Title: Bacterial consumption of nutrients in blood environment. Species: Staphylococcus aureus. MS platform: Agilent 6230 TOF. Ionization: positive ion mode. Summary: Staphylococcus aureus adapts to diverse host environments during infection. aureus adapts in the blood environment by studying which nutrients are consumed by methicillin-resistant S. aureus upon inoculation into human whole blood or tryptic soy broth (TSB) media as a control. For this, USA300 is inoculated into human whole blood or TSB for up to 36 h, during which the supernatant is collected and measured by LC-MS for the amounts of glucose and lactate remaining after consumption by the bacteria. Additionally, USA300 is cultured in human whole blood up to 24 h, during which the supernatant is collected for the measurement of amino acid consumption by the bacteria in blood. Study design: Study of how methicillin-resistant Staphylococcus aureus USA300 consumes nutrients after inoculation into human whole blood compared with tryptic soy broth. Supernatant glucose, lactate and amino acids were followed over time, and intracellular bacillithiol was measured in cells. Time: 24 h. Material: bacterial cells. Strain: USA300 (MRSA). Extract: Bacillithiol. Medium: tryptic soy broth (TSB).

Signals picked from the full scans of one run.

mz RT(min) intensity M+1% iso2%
340.342 2.32 1.1e4 - -
377.212 2.32 1.0e4 - -
244.195 2.32 9.3e3 - -
133.120 2.33 3.6e4 - -
423.236 2.33 1.4e4 - -
377.332 2.33 1.2e4 - -
571.227 2.33 7.4e3 - -
575.217 2.33 7.4e3 - -
413.220 2.33 7.2e3 - -
136.127 2.33 6.6e3 - -
148.130 2.35 3.8e4 - -
384.354 2.35 3.2e4 - -
163.129 2.35 2.8e4 - -
185.089 2.35 2.5e4 - -
165.145 2.35 1.6e4 - -
135.113 2.35 1.5e4 - -
478.212 2.35 1.1e4 - -
271.139 2.35 9.4e3 - -
257.160 2.35 8.5e3 - -
279.105 2.35 7.5e3 - -
311.129 2.35 7.2e3 - -
425.166 2.35 6.9e3 - -
152.074 2.35 6.6e3 - -
73.066 2.37 2.9e4 - -
340.231 2.37 2.8e4 - -
127.016 2.37 2.7e4 - -
280.269 2.37 1.8e4 - -
140.105 2.37 1.3e4 - -
315.179 2.37 1.3e4 - -
179.165 2.37 9.7e3 - -
230.130 2.37 8.9e3 - -
397.218 2.37 8.7e3 - -
719.356 2.37 7.8e3 - -
358.229 2.37 7.4e3 - -
403.217 2.37 6.4e3 - -
279.166 2.38 2.9e4 - -
107.105 2.38 2.9e4 - -
342.342 2.38 1.6e4 - -
315.127 2.38 1.4e4 - -
660.315 2.38 1.0e4 - -
310.317 2.38 9.3e3 - -
308.106 2.38 8.7e3 - -
641.377 2.38 7.7e3 - -
690.482 2.38 7.1e3 - -
219.063 2.38 6.3e3 - -
121.118 2.40 4.3e4 - -
98.984 2.40 3.0e4 - -
538.510 2.40 2.4e4 - -
256.269 2.40 1.5e4 - -
726.526 2.40 1.5e4 44 -
657.032 2.40 1.2e4 - -
227.111 2.40 1.1e4 - -
709.504 2.40 1.0e4 - -
753.471 2.40 9.3e3 - -
380.217 2.40 9.0e3 - -
539.229 2.40 7.9e3 - -
437.235 2.40 7.9e3 - -
519.357 2.40 7.4e3 - -
270.149 2.40 7.0e3 - -
459.318 2.40 6.4e3 - -
355.123 2.42 2.8e4 - -
225.114 2.42 1.7e4 - -
518.352 2.42 1.3e4 - -
196.076 2.42 9.8e3 - -
439.191 2.42 9.5e3 - -
167.092 2.42 7.8e3 - -
351.162 2.42 6.5e3 - -
465.368 2.42 6.4e3 - -
100.039 2.43 1.7e4 - -
328.138 2.43 1.6e4 - -
494.201 2.43 1.5e4 46 -
187.095 2.43 1.2e4 - -
808.511 2.43 7.4e3 - -
57.070 2.43 7.2e3 - -
760.494 2.43 6.5e3 - -
327.127 2.45 1.4e4 - -
531.216 2.45 8.6e3 - -
172.135 2.47 1.8e4 - -
194.072 2.47 1.2e4 - -
517.371 2.47 9.1e3 - -
465.260 2.47 7.6e3 - -
413.218 2.47 7.1e3 - -
466.336 2.47 6.7e3 - -
226.187 2.47 6.4e3 - -
307.171 2.47 6.3e3 - -
316.155 2.47 6.2e3 - -
455.175 2.48 1.8e4 - -
411.163 2.48 1.6e4 43 -
182.131 2.48 1.2e4 - -
280.168 2.48 8.2e3 - -
467.237 2.48 7.9e3 - -
768.490 2.48 7.4e3 - -
200.193 2.48 6.9e3 - -
216.200 2.50 3.6e4 - -
116.108 2.50 3.0e4 - -
129.058 2.50 1.3e4 - -
664.461 2.50 1.1e4 - -
259.195 2.50 8.3e3 - -
377.207 2.50 7.6e3 - -
454.220 2.50 6.9e3 - -
387.145 2.52 2.5e4 24 -
144.137 2.52 2.1e4 - -
399.250 2.52 1.7e4 - -
245.122 2.52 1.1e4 - -
258.103 2.52 1.1e4 - -
176.099 2.52 1.1e4 - -
187.108 2.52 9.4e3 - -
176.140 2.52 9.2e3 - -
127.085 2.52 8.4e3 - -
259.192 2.52 8.3e3 - -
310.122 2.52 6.7e3 - -
175.100 2.53 3.8e4 - -
177.151 2.53 2.4e4 - -
537.397 2.53 1.1e4 - -
410.206 2.53 1.0e4 - -
553.515 2.53 1.0e4 - -
488.352 2.53 5.9e3 - -
93.091 2.55 1.1e4 - -
339.139 2.55 7.2e3 - -
136.125 2.55 7.1e3 - -
80.948 2.55 6.9e3 - -
363.310 2.55 6.5e3 - -
721.498 2.55 6.4e3 - -
189.119 2.55 6.2e3 - -
228.203 2.57 1.6e4 - -
767.484 2.57 1.5e4 - -
299.129 2.57 8.6e3 - -
351.156 2.57 6.9e3 - -
236.119 2.58 3.3e4 - -
257.122 2.58 2.6e4 - -
521.340 2.58 1.2e4 - -
176.138 2.58 9.6e3 - -
391.291 2.58 8.9e3 - -
71.051 2.58 7.4e3 - -
338.159 2.58 7.2e3 - -
350.627 2.58 6.7e3 - -
167.084 2.60 3.3e4 - -
149.115 2.60 2.5e4 - -
205.067 2.60 2.4e4 - -
325.051 2.60 1.8e4 - -
145.099 2.60 1.7e4 - -
360.135 2.60 1.6e4 - -
715.091 2.60 1.2e4 - -
472.172 2.60 9.8e3 - -
700.239 2.60 8.7e3 - -
441.231 2.60 7.5e3 - -
297.293 2.60 7.3e3 - -
521.418 2.60 7.0e3 - -
536.216 2.60 6.5e3 - -
471.162 2.62 4.4e4 - -
749.297 2.62 2.3e4 - -
145.101 2.62 1.7e4 - -
723.516 2.62 1.6e4 - -
174.150 2.62 1.1e4 - -
296.159 2.62 9.4e3 - -
217.194 2.62 8.0e3 - -
325.328 2.62 6.9e3 - -
525.235 2.62 6.9e3 - -
510.208 2.62 6.8e3 - -
420.159 2.63 1.1e4 - -
341.246 2.63 9.6e3 - -
290.190 2.63 8.6e3 - -
250.171 2.63 7.3e3 - -
249.163 2.65 3.9e4 - -
300.271 2.65 3.4e4 19 -
463.331 2.65 1.9e4 - -
297.108 2.65 1.8e4 - -
228.197 2.65 1.7e4 - -
449.193 2.65 9.9e3 - -
307.191 2.65 6.5e3 - -
293.130 2.67 3.9e4 - -
464.355 2.67 1.7e4 36 -
271.144 2.67 1.4e4 - -
771.153 2.67 1.3e4 - -
257.170 2.67 1.1e4 - -
212.111 2.67 9.7e3 - -
520.335 2.68 7.0e3 - -
381.206 2.68 6.5e3 - -
300.113 2.70 3.4e4 - -
503.192 2.70 2.7e4 34 -
164.084 2.70 1.2e4 - -
306.165 2.72 3.7e4 - -
521.204 2.72 1.7e4 - -
431.247 2.72 8.1e3 - -
377.208 2.72 7.4e3 - -
218.158 2.73 1.3e4 - -
253.158 2.73 9.8e3 - -
587.281 2.73 7.9e3 - -
724.518 2.73 6.8e3 - -
625.346 2.73 6.0e3 - -
466.354 2.73 6.0e3 - -
300.207 2.75 1.9e4 - -
974.554 2.75 1.3e4 54 -
511.208 2.75 1.2e4 - -
137.064 2.77 3.5e4 - -
120.048 2.77 1.5e4 - -
303.164 2.77 1.1e4 - -
307.169 2.77 7.3e3 - -
436.218 2.77 6.1e3 - -
966.586 2.77 6.1e3 - -
731.486 2.78 4.9e4 42 13
325.155 2.78 4.6e4 18 -
523.135 2.78 4.2e4 17 33
245.112 2.78 4.0e4 - -
740.546 2.78 2.6e4 44 -
988.569 2.78 2.5e4 56 -
186.081 2.78 2.0e4 - -
568.121 2.78 1.5e4 - -
581.092 2.78 1.4e4 - -
590.104 2.78 1.2e4 - -
443.176 2.78 1.0e4 - -
906.528 2.78 8.6e3 - -
482.189 2.78 7.8e3 - -
449.198 2.78 7.2e3 - -
298.123 2.78 7.1e3 - -
327.135 2.78 7.0e3 - -
469.203 2.78 6.7e3 - -
262.133 2.78 6.5e3 - -
944.607 2.78 6.5e3 - -
319.142 2.78 6.4e3 - -
1047.541 2.78 6.4e3 - -
780.607 2.78 6.3e3 - -
639.051 2.78 6.2e3 - -
641.049 2.78 6.0e3 - -
907.547 2.78 6.0e3 - -
435.197 2.80 2.2e4 - -
280.159 2.80 9.9e3 - -
583.090 2.80 9.4e3 - -
310.199 2.80 7.2e3 - -
302.045 2.82 2.6e4 - -
411.170 2.82 9.1e3 - -
338.131 2.82 7.0e3 - -
339.153 2.82 6.7e3 - -
169.072 2.83 1.3e4 - -
479.197 2.85 1.6e4 - -
529.221 2.85 1.2e4 - -
323.143 2.87 1.7e4 - -
750.301 2.87 1.2e4 - -
397.218 2.87 7.4e3 - -
217.197 2.87 6.4e3 - -
346.063 2.88 1.2e4 - -
341.255 2.88 8.6e3 - -
399.247 2.90 1.4e4 - -
400.310 2.90 1.1e4 - -
151.122 2.90 7.8e3 - -
829.274 2.90 7.2e3 - -
412.161 2.90 7.0e3 - -
641.376 2.90 6.6e3 - -
227.113 2.90 6.5e3 - -
371.228 2.90 6.3e3 - -
382.143 2.92 1.9e4 - -
1046.399 2.92 9.6e3 - -
1133.446 2.92 8.7e3 - -
359.999 2.92 8.7e3 - -
141.094 2.92 6.6e3 - -
458.382 2.93 7.9e3 - -
297.293 2.93 7.0e3 - -
247.108 2.93 6.1e3 - -
294.211 2.95 2.5e4 - -
377.204 2.95 7.6e3 - -
508.236 2.95 6.2e3 - -
372.199 2.97 2.1e4 - -
306.088 2.97 1.9e4 - -
347.115 2.97 1.2e4 - -
566.554 2.97 6.2e3 - -
98.061 2.98 2.0e4 - -
304.042 2.98 8.9e3 - -
244.196 2.98 8.6e3 - -
364.131 2.98 6.6e3 - -
879.284 2.98 6.0e3 - -
1177.472 2.98 5.9e3 - -
794.325 3.00 1.7e4 - -
426.218 3.00 1.2e4 - -
371.228 3.00 7.8e3 - -
479.292 3.00 7.5e3 - -
436.243 3.00 7.4e3 - -
1013.448 3.00 6.6e3 - -
295.146 3.02 4.0e4 - -
172.131 3.02 1.5e4 - -
483.267 3.02 8.6e3 - -
447.105 3.02 7.1e3 - -
178.131 3.02 6.7e3 - -
506.206 3.03 4.0e4 - -
837.346 3.03 3.2e4 51 19
532.400 3.03 2.4e4 40 -
541.248 3.03 2.0e4 - -
507.222 3.03 1.9e4 - -
296.147 3.03 1.8e4 - -
399.246 3.03 1.6e4 - -
831.552 3.03 1.4e4 49 -
337.150 3.03 1.1e4 - -
583.298 3.03 1.0e4 - -
1002.373 3.03 9.3e3 - -
451.311 3.03 9.2e3 - -
859.580 3.03 8.8e3 - -
437.268 3.03 7.7e3 - -
299.067 3.03 7.4e3 - -
525.236 3.03 6.8e3 - -
167.096 3.03 6.7e3 - -
651.411 3.03 6.4e3 - -
1134.450 3.03 6.2e3 - -
471.190 3.05 3.5e4 37 15
845.565 3.05 3.3e4 47 -
785.505 3.05 2.8e4 55 -
581.354 3.05 2.6e4 - -
354.132 3.05 1.9e4 - -
273.167 3.05 1.7e4 - -
538.542 3.05 1.6e4 - -
410.198 3.05 1.4e4 - -
411.190 3.05 1.2e4 - -
582.365 3.05 1.2e4 - -
341.263 3.05 1.1e4 - -
589.283 3.05 1.0e4 - -
327.122 3.05 8.6e3 - -
488.361 3.05 6.8e3 - -
425.202 3.05 6.4e3 - -
588.553 3.05 6.4e3 - -
151.131 3.05 6.4e3 - -
403.213 3.05 6.2e3 - -
338.161 3.05 6.1e3 - -
362.248 3.07 1.9e4 - -
925.398 3.07 1.8e4 - -
540.324 3.07 1.2e4 - -
334.217 3.07 9.6e3 - -
320.203 3.07 9.1e3 - -
381.224 3.07 9.0e3 - -
369.104 3.07 8.2e3 - -
402.189 3.07 8.1e3 - -
397.221 3.07 7.9e3 - -
307.160 3.07 7.7e3 - -
348.210 3.07 7.5e3 - -
538.374 3.07 6.8e3 - -
272.134 3.07 6.3e3 - -
413.220 3.07 6.2e3 - -
136.065 3.07 6.0e3 - -
422.232 3.08 4.5e4 34 -
881.371 3.08 2.8e4 - -
565.562 3.08 1.8e4 - -
344.233 3.08 1.5e4 - -
1045.396 3.08 1.4e4 - -
1001.370 3.08 1.4e4 - -
969.423 3.08 1.2e4 - -
376.197 3.08 8.4e3 - -
437.241 3.08 8.2e3 - -
546.405 3.08 8.1e3 - -
638.655 3.08 7.3e3 - -
339.157 3.08 7.0e3 - -
441.238 3.08 6.9e3 - -
541.315 3.08 6.8e3 - -
457.439 3.08 6.3e3 - -
589.448 3.08 6.2e3 - -
546.309 3.08 6.0e3 - -
736.545 3.10 2.9e4 - -
610.628 3.10 1.8e4 43 -
502.272 3.10 7.7e3 - -
136.128 3.10 7.4e3 - -
356.294 3.10 7.2e3 - -
793.321 3.12 3.2e4 - -
1090.425 3.12 8.8e3 - -
726.506 3.12 6.1e3 - -
263.187 3.12 6.0e3 - -
137.066 3.12 6.0e3 - -
306.165 3.13 3.3e4 - -
926.402 3.13 1.0e4 - -
767.485 3.15 2.1e4 48 -
185.099 3.15 1.6e4 - -
882.375 3.15 1.5e4 - -
284.183 3.15 6.8e3 - -
366.167 3.17 1.4e4 - -
253.099 3.17 1.0e4 - -
507.330 3.17 7.5e3 - -
441.235 3.17 6.3e3 - -
280.165 3.17 6.2e3 - -
172.134 3.18 1.6e4 - -
1089.421 3.18 1.2e4 - -
753.470 3.18 8.2e3 - -
57.070 3.18 5.9e3 - -
342.339 3.20 1.3e4 - -
341.258 3.20 9.1e3 - -
260.121 3.22 2.9e4 - -
235.148 3.22 1.1e4 - -
310.204 3.22 9.5e3 - -
825.444 3.23 9.1e3 - -
186.084 3.23 6.5e3 - -
307.221 3.23 6.2e3 - -
400.311 3.25 1.3e4 - -
279.217 3.25 6.3e3 - -
479.287 3.27 6.3e3 - -
394.181 3.28 3.4e4 25 -
429.166 3.28 1.2e4 - -
372.196 3.28 1.1e4 - -
407.182 3.28 7.1e3 - -
170.154 3.30 9.7e3 - -
566.562 3.30 8.7e3 - -
460.298 3.30 8.1e3 - -
883.383 3.30 7.9e3 - -
381.221 3.30 7.3e3 - -
436.231 3.30 6.6e3 - -
431.247 3.30 6.3e3 - -
245.130 3.32 2.4e4 - -
